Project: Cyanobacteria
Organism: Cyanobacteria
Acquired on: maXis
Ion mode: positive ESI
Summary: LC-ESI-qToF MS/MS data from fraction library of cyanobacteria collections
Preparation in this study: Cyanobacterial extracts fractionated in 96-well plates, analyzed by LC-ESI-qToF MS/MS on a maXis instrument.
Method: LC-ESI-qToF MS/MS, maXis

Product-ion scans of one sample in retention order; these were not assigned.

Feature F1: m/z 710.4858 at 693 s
Main peaks [over 10%]	226.9516 300.9996 448.3824 643.7614 686.7709 687.1141 697.9226 707.4532 708.4705 708.4904 708.5032 708.7952 710.4833
Other peaks [up to 10%]	284.1869 379.9194 599.3776 660.1772 687.4334

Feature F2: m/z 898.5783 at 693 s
Main peaks [over 10%]	161.1315 226.9542 430.9117 467.5480 508.5790 601.3619 864.5727 865.0878 865.5820 866.0069 866.5777 894.5911 895.1001 895.5599 895.6760 896.5718 896.6810 898.5784

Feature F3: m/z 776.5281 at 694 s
Main peaks [over 10%]	776.5243
Other peaks [up to 10%]	226.9508 309.2780 522.5922 626.3887 626.8912 627.3963 687.5124 710.4542 750.1612 754.8118 772.6783 773.6445 773.8493 774.0463 774.5587 774.8331 774.8694

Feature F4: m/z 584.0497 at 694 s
Main peaks [over 10%]	582.3957 584.0466
Other peaks [up to 10%]	51.9428 133.0873 226.9493 254.2826 276.1534 282.3080 404.8149 481.3474 499.3595 500.3744 525.3835 538.3338 547.2432 564.8431 566.3764 579.5652

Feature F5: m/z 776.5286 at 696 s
Main peaks [over 10%]	626.3953 774.8812 776.5218
Other peaks [up to 10%]	195.0011 226.9491 303.2646 309.2779 522.5937 615.8818 659.6703 687.5125 688.5057 773.0388 773.5693 773.6075 774.0587 774.5795 774.8249

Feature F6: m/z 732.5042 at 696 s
Main peaks [over 10%]	226.9493 732.4973
Other peaks [up to 10%]	158.9611 233.0794 279.0865 309.2771 582.3635 582.8682 583.3669 673.4646 728.0033 728.7855 729.0071 729.4636 729.4989 730.4534 730.5212 730.8005

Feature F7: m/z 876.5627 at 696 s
Main peaks [over 10%]	217.1042 226.9503 362.9297 387.2142 732.9781 798.5348 842.0450 842.5588 843.0646 843.5612 844.0636 872.5587 873.0649 873.5635 873.6127 874.0712 874.5629 876.5503

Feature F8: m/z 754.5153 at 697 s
Main peaks [over 10%]	754.5127
Other peaks [up to 10%]	226.9502 309.2729 604.3806 604.8727 605.3768 685.4290 686.4375 709.3834 710.3771 711.3793 712.3797 751.5140 751.5779 752.0245 752.5158 752.6032 752.7310

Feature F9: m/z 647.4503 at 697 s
Main peaks [over 10%]	535.3221 644.4452 645.4504 647.4507
Other peaks [up to 10%]	149.0594 158.9699 226.9567 378.9388 392.9251 423.2016 520.8414 536.3220 556.0065 587.4631 630.0771 643.4131 644.7554 644.9442

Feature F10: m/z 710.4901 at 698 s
Main peaks [over 10%]	551.3301 560.3558 663.4525 708.5115 710.4882
Other peaks [up to 10%]	226.9519 495.2656 496.2746 549.8594 552.3294 560.8546 561.3533 607.3900 608.3878 647.4492 664.4585 686.7576 707.9993

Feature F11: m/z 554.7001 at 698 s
Main peaks [over 10%]	554.6978
Other peaks [up to 10%]	166.0922 226.9408 232.1270 286.0047 305.1637 455.3343 468.3188 499.3621 516.3305 525.3812 538.3329 543.3906 551.3412 551.6245 552.3634 552.6086

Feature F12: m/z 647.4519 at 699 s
Main peaks [over 10%]	535.3273 536.3316 644.4484 644.9474 647.4477
Other peaks [up to 10%]	226.9462 281.9073 349.1311 372.2021 423.2009 461.2557 479.2584 613.3571 640.6352 643.7656 645.0669 645.4443 645.9468

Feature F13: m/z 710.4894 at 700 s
Main peaks [over 10%]	551.3271 552.3314 560.3509 607.3912 608.3957 663.4537 664.4565 708.5103 710.4861
Other peaks [up to 10%]	226.9539 309.2719 495.2629 496.2727 560.8557 561.3539 609.3988 666.4529 687.4523

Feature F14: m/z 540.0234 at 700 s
Main peaks [over 10%]	536.6057 537.6116 540.0212
Other peaks [up to 10%]	145.0739 200.9488 282.2813 283.2818 369.1638 472.9850 481.3476 499.3549 504.3081 519.8043 523.2827 525.3148 526.0630 536.5713 537.5916

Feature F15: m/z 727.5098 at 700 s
Main peaks [over 10%]	685.4353 686.4390 687.4399

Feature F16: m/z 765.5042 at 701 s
Main peaks [over 10%]	108.0812 226.9503 362.9232 430.9067 430.9388 540.3556 541.3493 634.8612 663.4567 685.4461 725.3704 731.4935 731.9894 732.5043 762.5053 763.5085 763.6077 765.5049

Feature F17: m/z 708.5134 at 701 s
Main peaks [over 10%]	439.2023 440.2059 495.2639 496.2685 551.3260 552.3309 560.3536 560.8521 569.3544 607.3892 663.4506 664.4535 708.5092
Other peaks [up to 10%]	282.2772 497.2668 570.3630 608.3879 665.4457

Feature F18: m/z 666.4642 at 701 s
Main peaks [over 10%]	495.2647 516.3262 551.3313 663.4494 664.4496 666.4591
Other peaks [up to 10%]	158.9624 226.9501 309.2772 362.9237 430.9099 496.2664 505.3359 516.8298 517.3295 552.3271 607.3849 608.3901

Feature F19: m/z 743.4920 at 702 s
Main peaks [over 10%]	226.9488 265.9592 300.8991 309.2802 439.2434 525.3451 525.6727 526.0112 602.3671 607.3881 710.4876 710.9976 739.4933 740.4907 740.9910 741.4789 741.6493 743.4865

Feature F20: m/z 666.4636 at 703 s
Main peaks [over 10%]	516.3247 663.4512 666.4595
Other peaks [up to 10%]	226.9495 283.2616 362.9276 430.9155 439.2036 495.2648 496.2609 516.8300 517.3301 517.8304 551.3284 607.3904 608.3959 643.0792 664.4551

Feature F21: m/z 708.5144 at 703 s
Main peaks [over 10%]	439.2014 495.2670 496.2673 497.2712 551.3260 552.3307 569.3597 569.8611 570.3646 607.3925 663.4542 664.4551 706.4514 708.5100
Other peaks [up to 10%]	226.9536 417.2416 560.3514 665.4620

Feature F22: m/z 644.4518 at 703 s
Main peaks [over 10%]	494.3142 640.9474 644.4474
Other peaks [up to 10%]	226.9555 362.9294 407.1924 494.8214 495.3226 587.4335 598.7098 609.3760 620.0620 620.8005 640.4464 641.5161 641.7581 641.8930 642.4323

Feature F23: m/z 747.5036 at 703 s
Main peaks [over 10%]	205.0865 233.0804 251.0910 336.9355 416.2689 525.3355 575.3600 602.3676 635.3697 687.4891 709.3825 743.4875 743.9892 744.5233 744.8231 745.5071 745.8342 747.4996

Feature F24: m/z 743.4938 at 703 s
Main peaks [over 10%]	158.9665 222.1439 226.9495 251.0912 269.1011 362.9226 602.3630 644.9406 686.4451 710.4815 710.9827 720.8170 739.9914 740.4874 740.9961 741.4856 741.6918 743.4889

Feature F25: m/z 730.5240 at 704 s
Main peaks [over 10%]	685.4338 686.4379 687.4412 727.5076 728.0096 728.5106
Other peaks [up to 10%]	430.9109 510.6720 511.0038 511.3385 591.3711 591.8703 688.4441 689.4440 726.4465 728.8093 729.0031 730.5229

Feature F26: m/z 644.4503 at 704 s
Main peaks [over 10%]	644.4476
Other peaks [up to 10%]	158.9641 226.9523 260.8917 283.2552 320.7319 321.2390 367.3044 371.1624 430.9056 494.3132 494.8190 589.4438 609.6321 640.9498 641.1196 641.4703 642.7465

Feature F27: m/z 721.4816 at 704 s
Main peaks [over 10%]	685.4349 718.5944 721.4800
Other peaks [up to 10%]	226.9539 580.3530 580.8448 686.4398 717.9572 718.4827 718.8149 719.4870 719.5932 719.8125 719.9677

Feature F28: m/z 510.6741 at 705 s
Main peaks [over 10%]	226.9544 508.5807 510.6690
Other peaks [up to 10%]	158.9639 185.1318 236.2378 252.2701 320.1121 322.3340 430.9263 455.3288 461.2062 465.3349 469.3398 475.2888 477.4618 507.3056 508.6603

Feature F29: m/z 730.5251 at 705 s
Main peaks [over 10%]	685.4379 686.4389 687.4418 727.5038 728.0081 728.5132 729.0074 730.5175
Other peaks [up to 10%]	226.9532 309.2745 335.1812 415.2687 430.9153 481.3830 510.6701 591.8815 688.4437 698.4843

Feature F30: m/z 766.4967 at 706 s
Main peaks [over 10%]	226.9504 634.8729 732.4977 733.0017 733.4999 745.8035 764.5054 766.4930
Other peaks [up to 10%]	430.9144 498.9066 567.8862 608.3989 681.1495 762.5363 763.0173 763.5170 763.6089 764.0040

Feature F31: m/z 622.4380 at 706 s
Main peaks [over 10%]	226.9526 472.3004 619.4288 620.4747 622.4360
Other peaks [up to 10%]	210.1275 420.8773 472.8055 519.5565 587.3805 598.7391 599.4059 606.0649 609.3760 619.0566 619.9381 620.1364 620.4154

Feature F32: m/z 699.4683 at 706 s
Main peaks [over 10%]	158.9632 226.9527 362.9306 430.9113 431.9170 558.3384 558.8397 566.8849 631.4890 666.4671 696.4637 697.4573 697.6041 697.9611 699.4630
Other peaks [up to 10%]	559.3334 643.4175 696.9573

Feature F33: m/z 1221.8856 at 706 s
Main peaks [over 10%]	430.9240 1219.8524 1221.8805
Other peaks [up to 10%]	126.1041 145.0834 151.1569 226.9534 301.2169 362.9193 431.9220 508.8492 557.4191 560.4770 702.8775 788.0422 921.6170 1165.7157 1217.3381

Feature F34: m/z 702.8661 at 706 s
Main peaks [over 10%]	158.9639 226.9505 362.9262 430.9139 466.5328 558.3295 566.8874 634.8746 666.4536 698.9893 699.4641 699.9665 700.4620 700.9707
Other peaks [up to 10%]	227.9507 498.9065 547.3315 559.3234

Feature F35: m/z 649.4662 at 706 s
Main peaks [over 10%]	212.0761 226.9520 282.3133 293.0740 397.3230 423.2043 446.8917 523.4600 535.3260 589.4474 628.4342 630.8959 645.4529 646.6033 647.4441 649.4611
Other peaks [up to 10%]	195.0679 537.3306

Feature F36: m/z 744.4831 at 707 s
Main peaks [over 10%]	251.0896 269.1007 362.9198 687.4768 710.4813 710.9864 711.4874 711.9952 740.9874 742.5203 744.4725
Other peaks [up to 10%]	226.9502 572.3807 608.8842 685.5140 688.4856 722.8044 741.4871

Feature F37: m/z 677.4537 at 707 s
Main peaks [over 10%]	536.3204 551.3228 645.4526 675.4197 677.4501
Other peaks [up to 10%]	308.8963 472.8915 536.8239 607.3854 608.3939 640.9418 663.4437 663.7136 664.4510 673.4689 674.9133 675.4674 675.7532

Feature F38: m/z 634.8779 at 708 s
Main peaks [over 10%]	158.9641 177.1166 177.1378 226.9508 252.8799 277.9382 294.9372 362.9290 363.9224 430.9127 482.5300 498.8925 632.4194 632.9101 633.0812
Other peaks [up to 10%]	227.9525 600.4060 632.6141

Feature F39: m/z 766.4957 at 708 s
Main peaks [over 10%]	158.9648 226.9517 343.1546 430.9107 498.9028 521.4626 566.8841 628.3887 634.8781 702.8629 727.9996 732.4946 732.9946 733.5007 763.5270 763.5999 764.4980 764.5372

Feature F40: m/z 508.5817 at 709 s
Main peaks [over 10%]	372.1725 508.5793
Other peaks [up to 10%]	135.0503 158.9614 217.9259 226.9564 242.2979 256.3062 283.3218 367.0980 371.1611 373.2157 396.9938 438.2515 441.2629 442.3015 472.4525 506.5573

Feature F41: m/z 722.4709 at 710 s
Main peaks [over 10%]	226.9523 685.4352 686.4372 688.4730 688.9760 689.4711 689.9663 719.8071
Other peaks [up to 10%]	466.5338 688.6535 700.4791 702.4731 718.8204 719.4951 719.5836 719.9991 720.4882 720.8445

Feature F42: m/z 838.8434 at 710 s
Main peaks [over 10%]	158.9641 226.9500 362.9230 379.9151 430.9101 500.8951 566.8912 583.2462 634.8723 702.8569 770.8522 835.5512
Other peaks [up to 10%]	342.2009 498.9041 666.4564 692.4655 775.5348 798.0333

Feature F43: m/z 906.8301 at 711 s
Main peaks [over 10%]	158.9630 226.9516 294.9347 362.9290 430.9190 498.8959 566.8829 627.2280 634.8696 635.8886 702.8688 733.5118 770.8469 839.5009 872.0773 877.5672 886.9246 904.5986

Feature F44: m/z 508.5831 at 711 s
Main peaks [over 10%]	508.5809
Other peaks [up to 10%]	184.0823 255.2618 267.2839 284.2936 298.0957 344.9852 371.1637 432.2191 437.2310 439.2263 440.1467 460.2270 475.1416 487.8122 505.4329 506.4230 506.4814

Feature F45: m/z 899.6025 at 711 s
Main peaks [over 10%]	151.1469 226.9507 311.9296 354.8077 430.9069 450.1824 563.7219 566.8847 636.8718 729.9099 734.6309 859.0798 869.0761 895.5908 897.1419 897.5732 897.7023 899.5991

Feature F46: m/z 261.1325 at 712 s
Main peaks [over 10%]	261.1305
Other peaks [up to 10%]	131.9578 142.1715 160.9847 177.0133 178.9831 180.9826 196.1502 197.8175 259.0207 259.1231 259.1456

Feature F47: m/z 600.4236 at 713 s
Main peaks [over 10%]	158.9614 226.9521 294.9401 362.9956 430.9146 459.2866 547.3451 598.1218 598.3297 598.6441 598.9014 600.4210
Other peaks [up to 10%]	151.0834 189.7956 431.9113 438.1763 449.1404 596.6362

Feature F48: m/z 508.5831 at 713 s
Main peaks [over 10%]	508.5794
Other peaks [up to 10%]	158.9638 204.1989 217.1041 226.9470 236.9045 256.2982 282.3177 315.1560 371.1633 409.3512 439.0264 439.1566 464.5222 470.3488 477.3349 505.3895 506.5161

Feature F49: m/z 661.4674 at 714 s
Main peaks [over 10%]	437.2153 549.3384 661.4640
Other peaks [up to 10%]	151.0743 179.0718 225.0747 226.0788 226.9496 265.0672 489.3234 524.8309 549.4142 550.3378 658.0767 658.4565 658.5031 659.4836 659.5730

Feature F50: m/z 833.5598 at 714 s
Main peaks [over 10%]	145.1001 226.9516 277.1087 362.9274 430.9116 498.8978 566.8802 630.3859 633.4822 702.8633 777.5308 786.8468 791.0331 829.7015 830.5674 830.7257 831.5679 833.5574

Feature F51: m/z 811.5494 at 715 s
Main peaks [over 10%]	146.1171 184.0704 226.9511 294.9427 430.9076 598.1060 656.5106 657.8929 688.5593 789.5089 790.5295 809.5296 810.0194 811.5444
Other peaks [up to 10%]	762.5723 779.5057 803.8447 809.0736

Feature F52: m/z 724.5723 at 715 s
Main peaks [over 10%]	226.9508 661.4612 685.4351 686.4364 687.4405 688.4720 724.5648
Other peaks [up to 10%]	166.0867 427.2736 466.5521 516.3184 559.3608 584.3939 658.9958 701.4851 718.9261 722.4651 722.5916

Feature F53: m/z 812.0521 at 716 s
Main peaks [over 10%]	101.0328 146.1198 147.1224 184.0735 243.9564 608.8818 657.9148 661.4493 676.8787 776.5109 777.5234 783.5253 809.5300 809.6406 809.7641 809.8475 810.5433 812.0474

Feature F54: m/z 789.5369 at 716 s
Main peaks [over 10%]	242.9368 362.9283 430.9179 566.8764 623.3873 633.5787 635.4003 731.4720 748.4791 754.5012 755.5284 786.0490 786.5546 786.6841 787.5111 789.5327
Other peaks [up to 10%]	499.8989 515.9487

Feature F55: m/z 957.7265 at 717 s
Main peaks [over 10%]	957.7243
Other peaks [up to 10%]	158.9604 226.9534 231.2186 430.9118 466.5295 522.6010 649.4952 651.8690 657.4567 658.4496 661.4877 810.7785 953.6512 953.7544 954.7620 955.5549 955.7021

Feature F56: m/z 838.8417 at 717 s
Main peaks [over 10%]	158.9633 226.9512 318.1651 346.1614 348.1797 362.9315 364.1790 430.9164 566.8822 634.8733 635.8809 670.4321 702.8616 771.8509 782.5536
Other peaks [up to 10%]	245.1553 498.9060 783.5478

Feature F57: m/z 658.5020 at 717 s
Main peaks [over 10%]	133.0660 161.0603 179.0712 189.0554 207.0662 208.0665 225.0758 377.1923 437.2124 489.3195 546.3745 549.3400 601.4423 602.4442 622.4283 622.9305 656.4849 658.4988

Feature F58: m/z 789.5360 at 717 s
Main peaks [over 10%]	226.9473 430.9128 563.4740 572.1412 707.2804 710.9950 754.5138 765.9025 786.0369 786.2853 786.5457 786.6776 786.9829 787.0419 787.5333 787.5880 788.0201 789.5323

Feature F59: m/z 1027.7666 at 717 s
Main peaks [over 10%]	158.9635 226.9514 958.7189 1027.7643
Other peaks [up to 10%]	310.3477 362.9352 433.2224 475.1733 518.4062 522.5964 666.4510 678.5258 760.8225 838.8429 959.7253 1023.6671 1024.9263 1025.7295

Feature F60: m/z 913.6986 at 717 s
Main peaks [over 10%]	613.4297 909.1034 911.6774 913.6979
Other peaks [up to 10%]	226.9492 250.1794 361.1868 430.9111 538.2533 661.4500 674.7989 842.5745 843.5680 857.4914 879.8593 909.8710 911.5364 911.9670

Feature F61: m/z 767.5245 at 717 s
Main peaks [over 10%]	158.9633 226.9520 227.9533 242.9276 362.9215 430.9180 498.9004 566.8879 613.3843 634.8735 702.8600 765.5010 767.5218
Other peaks [up to 10%]	294.9453 515.0952 567.8860 613.8936 745.7873

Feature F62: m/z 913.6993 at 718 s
Main peaks [over 10%]	613.4265 913.6927
Other peaks [up to 10%]	129.9950 226.9528 325.1587 415.2162 430.9169 579.2524 614.4212 843.5739 877.5573 909.6271 910.1097 910.7198 910.8409 911.5943 911.6781 911.8011

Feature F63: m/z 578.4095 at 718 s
Main peaks [over 10%]	578.4056
Other peaks [up to 10%]	142.9368 179.0633 195.1236 226.9447 239.1521 254.2889 309.2825 437.3246 455.3372 499.3499 543.3925 555.0213 558.5428 575.0568 576.3790 576.5767 576.8810

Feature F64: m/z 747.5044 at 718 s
Main peaks [over 10%]	131.0863 205.0866 233.0807 251.0918 466.5399 576.3814 591.3682 591.8699 592.3704 688.5032 709.3753 710.3844 714.4662 744.5302 745.4296 745.5046 745.8311 747.4993

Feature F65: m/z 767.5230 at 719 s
Main peaks [over 10%]	226.9518 227.9559 294.9389 362.9236 430.9129 498.8977 634.8745 702.8663 710.8027 736.4731 763.5173 765.4902 767.5186
Other peaks [up to 10%]	566.8926 600.7130 613.8685 635.8740 765.5870

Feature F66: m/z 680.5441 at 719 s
Main peaks [over 10%]	135.0088 466.5398 495.2580 656.7458 663.4557 677.4436 678.4391 680.5428
Other peaks [up to 10%]	378.2185 380.3538 437.1361 447.3210 574.4772 591.4607 633.3526 644.4609 671.9371 677.9493

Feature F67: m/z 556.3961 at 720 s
Main peaks [over 10%]	158.9642 553.3739 556.3934
Other peaks [up to 10%]	195.1207 283.3322 326.2973 427.3439 481.3479 499.3630 525.3766 526.3280 543.3705 554.0212 554.3715 554.5497 554.7007 554.8294 554.8868

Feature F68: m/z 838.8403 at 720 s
Main peaks [over 10%]	158.9644 226.9511 284.1669 300.1614 328.1546 346.1639 362.9242 430.9102 561.4814 566.8854 582.2549 584.2410 634.8774 699.4797 702.8704 723.5444 782.5539 836.5439

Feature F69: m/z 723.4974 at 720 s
Main peaks [over 10%]	685.4343 686.4354 721.4678 723.4954
Other peaks [up to 10%]	226.9506 430.9158 467.5410 569.3597 569.8572 651.5042 658.5024 659.5014 688.4590 713.2084 719.8098 720.8397 721.5253 721.5671

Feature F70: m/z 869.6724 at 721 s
Main peaks [over 10%]	569.4014 869.6675
Other peaks [up to 10%]	226.9512 294.9364 311.2808 362.9298 430.9195 566.8905 570.4020 617.4843 634.8705 641.3912 702.8470 770.8719 774.1516 865.6152 867.5778 867.6505

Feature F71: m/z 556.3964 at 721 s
Main peaks [over 10%]	553.3821 554.3672 556.3940
Other peaks [up to 10%]	135.0552 158.9617 226.9476 261.1266 287.1517 481.3447 525.3804 543.3791 544.3882 548.6787 553.6056 553.8718 554.0426 554.5283 554.8756

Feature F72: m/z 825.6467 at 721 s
Main peaks [over 10%]	226.9541 525.3766 823.6235 825.6426
Other peaks [up to 10%]	158.9656 237.2128 307.1554 317.2160 388.2473 430.9084 526.3796 733.1953 793.0117 821.5492 822.5396 823.0689 823.5513 823.7269

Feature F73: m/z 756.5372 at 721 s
Main peaks [over 10%]	320.1474 584.3947 696.5135 697.5195 754.5124 755.0113 756.5374
Other peaks [up to 10%]	200.9594 226.9493 292.1601 317.1711 472.2661 502.3293 585.3907 613.3867 644.4100 723.4789 754.5890

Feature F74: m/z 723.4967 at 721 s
Main peaks [over 10%]	226.9509 685.4358 686.4368 687.4377 721.4856 723.4953
Other peaks [up to 10%]	569.3657 569.8570 646.0410 688.4665 688.9819 692.4598 699.7802 701.4365 710.0505 719.8251 720.6121 720.8056
